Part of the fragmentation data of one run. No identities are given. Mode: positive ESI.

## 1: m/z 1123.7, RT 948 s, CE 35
994.6 7; 995.7 4; 1037.6 4; 1065.7 100; 1066.6 65; 1067.7 20; 1095.6 5; 1105.7 24; 1106.7 17; 1107.8 6

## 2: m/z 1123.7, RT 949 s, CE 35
994.6 8; 995.6 4; 1037.8 3; 1065.6 100; 1066.6 58; 1067.7 17; 1095.8 4; 1105.6 23; 1106.7 18; 1107.7 6

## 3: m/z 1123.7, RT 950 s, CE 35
994.6 8; 995.6 4; 1037.6 3; 1065.6 100; 1066.7 60; 1067.7 20; 1095.6 4; 1105.7 23; 1106.7 15; 1107.7 5

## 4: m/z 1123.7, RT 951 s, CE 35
863.5 3; 994.6 9; 995.6 5; 1037.6 4; 1065.6 100; 1066.6 66; 1067.6 22; 1105.7 24; 1106.7 17; 1107.7 7

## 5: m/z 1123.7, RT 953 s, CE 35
994.6 7; 995.5 4; 1037.7 4; 1065.6 100; 1066.6 54; 1067.7 18; 1095.7 4; 1105.7 24; 1106.7 14; 1107.7 7

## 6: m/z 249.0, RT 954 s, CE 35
101.1 6; 115.0 34; 117.0 11; 173.0 100; 175.0 5; 191.0 3; 228.0 2; 230.5 2; 231.1 4; 239.6 4

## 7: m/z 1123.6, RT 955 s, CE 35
863.4 3; 994.5 8; 995.5 4; 1065.6 100; 1066.6 63; 1067.6 17; 1095.5 4; 1105.6 24; 1106.6 16; 1107.6 5

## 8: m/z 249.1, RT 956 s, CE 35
101.0 6; 115.0 30; 117.1 12; 173.0 100; 174.1 3; 175.1 6; 191.1 4; 228.4 2; 231.2 4; 239.7 5

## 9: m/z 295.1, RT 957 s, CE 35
145.0 3; 163.0 6; 180.1 7; 232.9 3; 278.1 100; 279.1 9

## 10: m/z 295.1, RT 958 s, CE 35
145.1 3; 162.9 7; 180.1 8; 232.9 2; 278.1 100; 279.2 9

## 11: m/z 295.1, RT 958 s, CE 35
145.0 3; 162.9 7; 180.2 8; 232.8 2; 278.1 100; 279.2 8

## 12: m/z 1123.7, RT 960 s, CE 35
994.6 9; 995.6 4; 1037.7 4; 1038.7 3; 1065.6 100; 1066.6 67; 1067.7 17; 1105.7 23; 1106.6 15; 1107.7 5

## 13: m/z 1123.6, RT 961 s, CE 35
994.6 7; 995.6 4; 1037.7 3; 1065.7 100; 1066.7 61; 1067.6 17; 1095.6 3; 1105.7 23; 1106.7 17; 1107.7 5

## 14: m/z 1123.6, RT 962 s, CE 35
994.6 7; 995.7 3; 1037.7 4; 1065.6 100; 1066.6 65; 1067.6 19; 1095.6 3; 1105.6 20; 1106.7 15; 1107.7 5

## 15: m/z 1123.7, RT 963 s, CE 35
994.6 7; 995.6 4; 1037.7 3; 1065.6 100; 1066.6 58; 1067.6 20; 1095.7 3; 1105.7 27; 1106.6 15; 1107.6 6

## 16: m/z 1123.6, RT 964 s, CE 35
994.6 7; 995.6 4; 1037.6 4; 1065.6 100; 1066.6 63; 1067.6 16; 1095.6 4; 1105.6 22; 1106.6 12; 1107.7 5

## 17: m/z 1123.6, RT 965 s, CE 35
994.6 7; 995.6 4; 1037.6 3; 1065.6 100; 1066.6 60; 1067.6 20; 1095.7 3; 1105.7 22; 1106.7 16; 1107.8 5

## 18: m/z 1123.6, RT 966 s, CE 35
994.6 9; 995.7 5; 1037.6 4; 1065.6 100; 1066.6 64; 1067.6 19; 1095.7 3; 1105.7 27; 1106.7 15; 1107.6 6

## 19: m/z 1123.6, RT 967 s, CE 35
994.6 6; 995.7 4; 1037.6 3; 1065.6 100; 1066.6 58; 1067.7 16; 1095.6 4; 1105.6 24; 1106.7 15; 1107.8 5

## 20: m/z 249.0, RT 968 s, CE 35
101.0 5; 114.9 33; 117.0 10; 173.0 100; 174.1 3; 175.1 6; 231.2 3

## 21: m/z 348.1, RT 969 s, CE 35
123.0 16; 151.0 24; 169.0 100; 170.1 7; 180.2 11; 186.0 10; 235.1 3; 330.8 6

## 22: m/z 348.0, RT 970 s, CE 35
123.0 15; 151.0 23; 169.0 100; 170.1 6; 180.2 11; 186.0 9; 235.0 3; 330.7 7

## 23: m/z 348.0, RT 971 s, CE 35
123.1 16; 151.0 27; 168.9 100; 170.1 6; 180.1 10; 186.1 7; 235.0 2; 330.8 7

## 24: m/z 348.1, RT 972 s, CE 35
123.0 16; 151.0 24; 152.1 3; 169.0 100; 170.0 6; 180.1 11; 185.9 8; 235.1 3; 330.2 3; 330.9 3

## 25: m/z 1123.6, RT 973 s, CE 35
863.4 3; 994.6 8; 995.6 5; 1037.6 4; 1065.6 100; 1066.6 59; 1067.7 19; 1105.6 24; 1106.6 15; 1107.6 5

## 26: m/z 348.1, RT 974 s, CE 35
123.0 15; 151.0 24; 152.1 2; 168.9 100; 170.0 7; 180.0 10; 186.0 8; 235.1 3; 258.9 3; 330.8 6

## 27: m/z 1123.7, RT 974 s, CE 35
994.6 6; 995.6 4; 1038.6 3; 1065.6 100; 1066.6 65; 1067.7 19; 1095.6 4; 1105.7 24; 1106.6 16; 1107.8 5

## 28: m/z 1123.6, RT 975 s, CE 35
994.6 8; 995.7 6; 1037.5 4; 1038.7 4; 1065.6 100; 1066.6 67; 1067.6 22; 1105.7 27; 1106.7 16; 1107.8 4

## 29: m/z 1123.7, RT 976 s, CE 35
994.6 12; 995.6 6; 1037.6 3; 1065.6 100; 1066.6 72; 1067.7 18; 1095.6 4; 1105.6 27; 1106.7 15; 1107.7 4

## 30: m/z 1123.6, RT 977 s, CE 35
863.4 3; 994.5 6; 995.5 5; 1065.6 100; 1066.6 60; 1067.6 20; 1095.7 3; 1105.6 22; 1106.6 14; 1107.7 5

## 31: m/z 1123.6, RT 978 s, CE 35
994.6 7; 995.6 6; 1037.6 4; 1065.6 100; 1066.6 64; 1067.7 21; 1095.7 5; 1105.7 26; 1106.7 13; 1107.7 6

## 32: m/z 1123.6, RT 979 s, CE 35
863.4 2; 994.6 7; 995.6 3; 1037.7 3; 1065.6 100; 1066.7 58; 1067.7 19; 1105.7 23; 1106.7 17; 1107.7 5

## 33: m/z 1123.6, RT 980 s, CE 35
994.6 8; 995.6 5; 1038.7 3; 1065.7 100; 1066.6 56; 1067.7 17; 1095.7 4; 1105.7 21; 1106.7 14; 1107.7 4

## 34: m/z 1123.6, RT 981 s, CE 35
994.6 7; 995.6 5; 1037.7 3; 1065.6 100; 1066.6 56; 1067.6 17; 1095.5 4; 1105.6 22; 1106.7 16; 1107.7 5

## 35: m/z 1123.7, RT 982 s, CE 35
994.6 9; 995.6 5; 1037.5 3; 1038.6 4; 1065.7 100; 1066.6 62; 1067.7 19; 1105.6 20; 1106.7 15; 1107.7 6

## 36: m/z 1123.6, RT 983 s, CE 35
994.6 7; 995.6 3; 1037.6 3; 1065.6 100; 1066.6 64; 1067.6 16; 1095.8 3; 1105.6 24; 1106.7 14; 1107.8 4

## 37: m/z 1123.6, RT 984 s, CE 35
863.5 3; 994.6 8; 995.6 4; 1065.6 100; 1066.7 58; 1067.7 20; 1095.7 3; 1105.6 21; 1106.7 13; 1107.8 6

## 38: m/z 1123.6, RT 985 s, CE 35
994.6 8; 995.6 5; 1037.7 4; 1065.6 100; 1066.6 64; 1067.7 23; 1095.5 4; 1105.6 25; 1106.7 18; 1107.8 6

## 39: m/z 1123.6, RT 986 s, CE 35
994.5 6; 995.5 5; 1037.5 4; 1065.6 100; 1066.6 61; 1067.6 22; 1095.7 3; 1105.6 27; 1106.6 16; 1107.7 4

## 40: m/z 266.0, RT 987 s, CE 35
144.9 13; 162.9 45; 163.8 4; 180.0 89; 181.1 7; 221.0 6; 224.7 16; 238.2 4; 248.0 100; 249.1 64

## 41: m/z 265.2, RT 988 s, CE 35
145.1 16; 162.9 43; 163.9 2; 180.0 100; 181.1 6; 220.9 6; 248.0 93; 249.1 11

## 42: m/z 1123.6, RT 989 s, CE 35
863.5 3; 994.6 7; 995.5 5; 1037.6 4; 1065.6 100; 1066.6 58; 1067.6 18; 1105.7 24; 1106.7 16; 1107.7 5

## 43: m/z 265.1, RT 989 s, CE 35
145.0 17; 162.8 45; 180.1 100; 181.1 3; 220.9 5; 248.1 89; 249.1 8

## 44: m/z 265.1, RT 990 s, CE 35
145.0 13; 162.4 7; 163.0 34; 164.0 2; 180.0 100; 181.1 5; 220.4 2; 221.0 5; 248.1 97; 249.1 10

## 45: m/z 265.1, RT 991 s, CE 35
127.1 2; 145.0 14; 162.3 4; 162.9 35; 164.0 3; 180.0 100; 220.8 9; 248.0 97; 249.1 9

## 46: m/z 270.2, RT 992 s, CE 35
185.1 30; 186.1 2; 243.1 100; 244.2 15; 253.1 3

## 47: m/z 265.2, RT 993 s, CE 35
145.0 16; 162.9 42; 180.1 99; 181.1 6; 220.7 4; 248.0 100; 249.1 6

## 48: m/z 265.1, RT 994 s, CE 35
145.0 13; 163.0 46; 180.0 100; 181.2 4; 220.8 5; 248.1 89; 249.2 7

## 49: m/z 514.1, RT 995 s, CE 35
267.1 5; 390.7 100

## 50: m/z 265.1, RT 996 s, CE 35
145.0 15; 162.9 43; 163.9 2; 180.0 89; 181.0 6; 220.8 6; 248.1 100; 249.2 7

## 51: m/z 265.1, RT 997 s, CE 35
144.9 14; 162.9 48; 164.1 3; 180.1 96; 181.1 4; 220.8 5; 248.1 100; 249.1 7

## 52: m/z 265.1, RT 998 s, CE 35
127.0 3; 144.9 18; 162.3 6; 163.1 43; 180.0 100; 181.1 6; 220.8 7; 247.5 11; 248.1 95; 249.1 7

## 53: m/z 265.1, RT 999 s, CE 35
144.9 18; 162.9 46; 180.2 100; 181.0 2; 221.1 5; 248.1 96; 249.2 5

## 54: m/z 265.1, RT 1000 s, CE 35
85.0 2; 145.0 17; 163.0 48; 164.0 2; 180.0 97; 181.1 4; 220.9 6; 248.0 100; 249.1 9

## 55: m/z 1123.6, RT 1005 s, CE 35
994.5 7; 995.6 3; 1037.6 3; 1065.6 100; 1066.7 60; 1067.7 20; 1095.7 3; 1105.7 20; 1106.7 16; 1107.7 6

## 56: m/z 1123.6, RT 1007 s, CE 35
994.6 8; 995.5 5; 1037.7 3; 1065.6 100; 1066.7 56; 1067.8 18; 1095.6 3; 1105.6 22; 1106.7 15; 1107.7 5

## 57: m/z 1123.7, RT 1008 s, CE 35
994.6 8; 995.6 5; 1037.6 4; 1065.6 100; 1066.6 67; 1067.6 21; 1095.6 3; 1105.7 25; 1106.6 15; 1107.7 6

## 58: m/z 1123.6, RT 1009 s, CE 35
994.6 5; 995.6 4; 1037.6 4; 1065.6 100; 1066.6 56; 1067.7 18; 1095.7 4; 1105.7 21; 1106.7 15; 1107.7 5

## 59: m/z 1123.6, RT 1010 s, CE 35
994.6 8; 995.7 5; 1037.6 4; 1065.7 100; 1066.6 61; 1067.6 18; 1095.6 4; 1105.7 24; 1106.7 18; 1107.7 5

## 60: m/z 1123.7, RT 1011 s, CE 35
863.5 3; 994.6 8; 995.6 4; 1065.6 100; 1066.6 60; 1067.7 19; 1095.6 4; 1105.6 24; 1106.7 11; 1107.7 7

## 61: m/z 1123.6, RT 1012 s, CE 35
994.6 7; 995.6 6; 1037.5 4; 1065.6 100; 1066.6 64; 1067.7 20; 1095.7 4; 1105.6 21; 1106.6 16; 1107.6 5

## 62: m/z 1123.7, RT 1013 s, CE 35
994.6 8; 995.6 5; 1037.6 3; 1065.6 100; 1066.7 61; 1067.7 20; 1095.7 5; 1105.6 24; 1106.7 16; 1107.7 5

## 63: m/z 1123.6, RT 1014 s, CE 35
994.5 7; 995.5 5; 1037.7 4; 1065.6 100; 1066.7 66; 1067.7 19; 1095.5 4; 1105.7 25; 1106.7 13; 1107.8 4

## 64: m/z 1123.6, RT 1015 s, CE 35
863.5 3; 994.5 8; 995.6 4; 1065.6 100; 1066.6 64; 1067.6 18; 1095.6 3; 1105.6 24; 1106.6 14; 1107.8 5

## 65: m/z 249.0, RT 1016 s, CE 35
101.0 6; 115.0 32; 117.1 12; 173.0 100; 174.2 3; 175.2 6; 230.3 3; 231.0 5

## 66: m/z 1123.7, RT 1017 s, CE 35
994.6 7; 995.6 4; 1037.6 4; 1065.6 100; 1066.7 61; 1067.6 18; 1095.7 3; 1105.6 23; 1106.6 16; 1107.7 5

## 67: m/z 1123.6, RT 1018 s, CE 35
994.6 7; 995.6 3; 1037.6 4; 1065.6 100; 1066.6 58; 1067.6 17; 1095.7 4; 1105.7 22; 1106.7 16; 1107.8 5

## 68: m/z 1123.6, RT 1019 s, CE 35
863.5 4; 994.6 8; 995.6 4; 1037.6 4; 1065.6 100; 1066.6 62; 1067.7 17; 1105.6 24; 1106.6 15; 1107.8 5

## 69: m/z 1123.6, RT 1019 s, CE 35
994.6 8; 995.6 4; 1037.6 3; 1065.7 100; 1066.6 59; 1067.7 20; 1095.7 3; 1105.7 21; 1106.7 15; 1107.8 5

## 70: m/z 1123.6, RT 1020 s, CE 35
863.5 3; 994.5 8; 995.6 4; 1037.6 3; 1065.6 100; 1066.7 60; 1067.7 20; 1105.7 24; 1106.7 15; 1107.8 5

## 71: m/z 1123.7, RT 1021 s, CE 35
994.5 7; 995.6 5; 1037.7 3; 1065.7 100; 1066.7 65; 1067.6 20; 1095.7 3; 1105.6 22; 1106.7 15; 1107.6 6

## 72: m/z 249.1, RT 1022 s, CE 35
101.0 6; 115.0 31; 116.1 2; 117.0 11; 133.0 2; 173.0 100; 174.1 6; 175.1 7; 231.1 5

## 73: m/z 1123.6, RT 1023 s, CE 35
994.6 8; 995.6 4; 1037.7 3; 1065.6 100; 1066.7 62; 1067.7 20; 1095.6 4; 1105.7 22; 1106.7 15; 1107.8 4

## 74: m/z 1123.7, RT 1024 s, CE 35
994.5 7; 995.7 5; 1065.6 100; 1066.6 64; 1067.7 21; 1095.6 3; 1096.6 3; 1105.6 24; 1106.7 16; 1107.8 6

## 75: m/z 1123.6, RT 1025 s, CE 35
898.5 3; 994.5 8; 995.5 4; 1065.6 100; 1066.6 65; 1067.6 19; 1095.8 3; 1105.7 25; 1106.7 14; 1107.7 5

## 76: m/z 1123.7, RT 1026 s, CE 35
994.6 7; 995.6 5; 1037.6 4; 1065.6 100; 1066.6 66; 1067.6 21; 1095.6 4; 1105.6 24; 1106.7 16; 1107.7 6

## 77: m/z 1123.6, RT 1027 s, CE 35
994.6 7; 995.7 5; 1037.7 4; 1065.6 100; 1066.6 57; 1067.6 17; 1095.7 3; 1105.6 25; 1106.7 16; 1107.8 5

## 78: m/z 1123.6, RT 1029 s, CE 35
994.6 8; 1037.6 4; 1038.6 3; 1065.6 100; 1066.6 62; 1067.6 20; 1095.7 4; 1105.7 20; 1106.7 15; 1107.7 5

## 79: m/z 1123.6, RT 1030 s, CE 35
994.6 9; 995.5 4; 1037.6 4; 1065.6 100; 1066.6 67; 1067.6 20; 1095.7 4; 1105.7 28; 1106.7 14; 1107.7 6

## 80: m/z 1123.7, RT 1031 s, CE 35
994.6 9; 995.6 4; 1037.6 3; 1038.7 3; 1065.6 100; 1066.6 66; 1067.7 25; 1105.7 27; 1106.6 14; 1107.6 7

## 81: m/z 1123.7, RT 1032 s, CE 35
863.5 4; 994.5 6; 995.6 4; 1037.6 5; 1065.6 100; 1066.7 62; 1067.6 20; 1105.6 26; 1106.7 15; 1107.7 5

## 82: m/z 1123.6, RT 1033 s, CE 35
994.5 9; 995.6 5; 1037.7 4; 1065.7 100; 1066.7 57; 1067.6 20; 1095.6 4; 1105.6 19; 1106.7 16; 1107.7 5

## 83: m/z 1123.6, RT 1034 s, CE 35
898.4 3; 994.5 7; 995.6 4; 1037.6 4; 1065.6 100; 1066.7 56; 1067.7 17; 1105.6 23; 1106.7 13; 1107.7 5

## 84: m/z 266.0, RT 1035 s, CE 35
145.0 4; 162.9 8; 180.1 17; 248.2 18; 249.1 100

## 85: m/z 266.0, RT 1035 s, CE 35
144.9 4; 163.0 6; 180.0 19; 183.9 2; 247.5 3; 248.4 27; 249.1 100

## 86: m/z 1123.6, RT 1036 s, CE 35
994.6 6; 995.6 4; 1037.6 3; 1065.6 100; 1066.6 60; 1067.7 17; 1095.5 4; 1105.6 22; 1106.7 14; 1107.7 4

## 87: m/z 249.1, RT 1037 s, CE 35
101.0 5; 114.9 30; 117.0 11; 173.0 100; 174.0 3; 175.0 7; 231.1 4

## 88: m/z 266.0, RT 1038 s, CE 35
145.0 4; 162.9 11; 175.0 3; 180.1 20; 183.9 3; 218.9 3; 221.0 2; 247.5 6; 248.3 32; 249.1 100

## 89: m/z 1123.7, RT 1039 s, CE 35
994.5 8; 995.6 3; 1037.7 3; 1065.6 100; 1066.6 61; 1067.7 20; 1095.7 4; 1105.6 25; 1106.7 17; 1107.8 5

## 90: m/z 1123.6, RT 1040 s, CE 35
994.5 7; 995.6 6; 1037.6 5; 1065.6 100; 1066.6 65; 1067.8 19; 1095.6 5; 1105.6 27; 1106.6 16; 1107.7 5

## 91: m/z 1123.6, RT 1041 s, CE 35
994.6 8; 995.6 4; 1037.6 4; 1065.5 100; 1066.6 58; 1067.7 18; 1095.7 3; 1105.6 23; 1106.6 14; 1107.6 5

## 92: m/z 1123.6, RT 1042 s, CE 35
994.6 8; 995.6 4; 1037.6 3; 1065.6 100; 1066.7 63; 1067.7 17; 1095.7 2; 1105.6 24; 1106.6 15; 1107.8 6

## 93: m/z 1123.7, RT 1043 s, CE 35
863.5 3; 994.6 8; 995.6 4; 1037.6 3; 1065.6 100; 1066.6 67; 1067.8 20; 1105.7 23; 1106.7 16; 1107.6 6

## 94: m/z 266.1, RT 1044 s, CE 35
162.9 6; 180.1 12; 183.8 2; 247.6 3; 248.4 22; 249.2 100

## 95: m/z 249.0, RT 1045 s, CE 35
101.0 4; 115.0 31; 117.1 12; 173.1 100; 174.3 3; 175.1 6; 230.5 2; 231.2 5

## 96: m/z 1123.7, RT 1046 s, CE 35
994.5 6; 995.5 4; 1037.7 3; 1065.6 100; 1066.7 60; 1067.6 20; 1095.7 3; 1105.7 22; 1106.7 15; 1107.7 6

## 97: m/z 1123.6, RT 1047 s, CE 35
994.6 8; 995.6 4; 1037.7 4; 1065.6 100; 1066.6 64; 1067.6 18; 1095.6 3; 1105.6 26; 1106.6 16; 1107.7 5

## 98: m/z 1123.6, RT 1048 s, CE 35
994.6 8; 995.6 3; 1037.6 4; 1065.6 100; 1066.6 57; 1067.7 20; 1095.7 4; 1105.6 23; 1106.6 14; 1107.7 5

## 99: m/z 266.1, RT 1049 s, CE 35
145.0 2; 163.0 5; 180.1 12; 248.3 16; 249.1 100

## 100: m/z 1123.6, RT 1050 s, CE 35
994.7 9; 995.7 5; 1037.7 4; 1065.7 100; 1066.7 67; 1067.8 19; 1095.7 4; 1105.7 22; 1106.7 16; 1107.7 7

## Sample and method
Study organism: Lotus japonicus
Acquired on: LTQ-FT (Thermo Fisher Scientific)
Run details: organism: Lotus japonicus; ecotype: B-129; tissue: flower
Project: Metabolic profiling of flavonoids in Lotus japonicus
